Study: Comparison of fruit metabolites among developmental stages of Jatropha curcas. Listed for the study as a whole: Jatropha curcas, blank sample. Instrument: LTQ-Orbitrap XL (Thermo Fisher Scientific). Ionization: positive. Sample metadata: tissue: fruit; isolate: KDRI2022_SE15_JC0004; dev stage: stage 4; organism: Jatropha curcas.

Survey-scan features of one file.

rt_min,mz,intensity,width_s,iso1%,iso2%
5.49,1038.515,7.4e4,6,-,-
5.49,736.662,7.2e4,15,-,-
5.49,1200.449,7.2e4,8,-,-
5.49,1216.423,6.7e4,8,-,-
5.49,614.716,6.3e4,16,-,-
5.49,530.754,6.2e4,11,-,-
5.49,880.080,5.9e4,9,-,-
5.49,1166.456,5.5e4,6,-,-
5.49,872.092,5.4e4,6,65,-
5.49,512.782,5.2e4,13,-,-
5.49,788.131,5.2e4,8,-,-
5.49,1074.508,4.9e4,6,-,-
5.49,1134.461,4.8e4,6,-,-
5.49,830.657,4.8e4,6,-,-
5.49,956.054,4.7e4,6,-,-
5.49,879.081,4.4e4,6,-,-
5.51,336.949,2.7e5,8,-,-
5.51,1046.502,2.3e5,11,39,98
5.51,837.597,2.1e5,9,68,-
5.51,630.690,1.8e5,17,-,-
5.51,836.598,1.6e5,9,-,-
5.51,966.537,1.4e5,11,-,-
5.51,1132.462,1.3e5,13,-,-
5.51,378.805,1.3e5,17,-,-
5.51,293.849,1.2e5,17,-,-
5.51,290.842,1.2e5,14,-,-
5.51,274.140,1.1e5,28,-,-
5.51,124.929,1.0e5,16,-,-
5.51,920.560,9.7e4,9,-,-
5.51,950.562,8.8e4,15,-,-
5.51,1050.499,8.3e4,14,-,-
5.51,1005.520,8.0e4,13,-,-
5.51,420.911,7.9e4,6,-,-
5.51,996.535,7.4e4,8,-,-
5.51,782.638,7.2e4,16,-,-
5.51,1089.482,6.5e4,6,81,-
5.51,754.137,5.2e4,6,-,-
5.51,838.098,4.6e4,8,61,-
5.54,292.851,1.5e5,17,-,-
5.54,458.867,1.1e5,8,-,-
